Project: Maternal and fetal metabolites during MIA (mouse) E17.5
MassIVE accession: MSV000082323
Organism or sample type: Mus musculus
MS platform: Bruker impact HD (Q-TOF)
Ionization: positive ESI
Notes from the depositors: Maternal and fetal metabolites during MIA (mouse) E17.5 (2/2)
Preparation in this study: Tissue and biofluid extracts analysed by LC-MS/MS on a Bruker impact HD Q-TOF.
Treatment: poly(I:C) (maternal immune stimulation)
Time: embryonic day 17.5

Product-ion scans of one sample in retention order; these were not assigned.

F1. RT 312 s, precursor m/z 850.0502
# M/Z	intensity
247.932	9
380.817	8
675.987	11
780.164	12
807.875	11
808.000	100
809.002	26
809.983	10
815.823	7
850.047	44

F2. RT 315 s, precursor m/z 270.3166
# M/Z	intensity
85.105	10
135.117	9
183.023	7
212.146	9
228.238	17
236.979	8
243.957	8
248.948	10
251.246	8
270.318	100

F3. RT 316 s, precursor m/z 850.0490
# M/Z	intensity
173.823	7
339.893	6
539.296	6
563.953	5
675.399	5
675.991	8
766.010	6
807.999	100
808.996	12
850.045	38

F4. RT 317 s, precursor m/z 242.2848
# M/Z	intensity
159.122	9
200.090	14
200.199	18
204.887	10
208.906	18
214.997	11
215.987	11
236.969	8
238.014	8
242.281	100

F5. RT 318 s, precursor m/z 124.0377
# M/Z	intensity
101.993	9
106.001	7
114.009	7
124.038	100

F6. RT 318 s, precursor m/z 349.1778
# M/Z	intensity
119.082	15
165.112	12
172.974	13
238.955	9
256.178	15
279.976	10
310.342	19
314.940	12
315.728	11
349.178	100

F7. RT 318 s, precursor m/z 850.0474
# M/Z	intensity
152.997	8
359.947	12
388.982	6
523.963	10
675.983	14
694.002	8
807.929	12
807.994	100
809.006	20
850.047	23

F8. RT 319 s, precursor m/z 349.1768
# M/Z	intensity
109.103	13
215.102	12
230.964	15
232.098	14
234.992	14
254.832	14
260.944	13
319.084	13
324.954	19
349.180	100

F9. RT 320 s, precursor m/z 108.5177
# M/Z	intensity
87.001	87
96.010	100
98.012	62
105.027	23

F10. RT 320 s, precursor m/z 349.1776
# M/Z	intensity
95.085	10
136.928	9
143.127	9
151.097	13
173.116	11
209.029	10
282.048	9
300.943	10
334.993	14
349.174	100

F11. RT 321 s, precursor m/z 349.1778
# M/Z	intensity
151.091	8
159.007	9
188.999	9
302.860	9
328.952	8
334.303	8
347.037	10
347.132	16
347.199	9
349.175	100

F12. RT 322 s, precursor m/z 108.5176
# M/Z	intensity
87.004	9
96.518	5
97.007	12
98.512	100
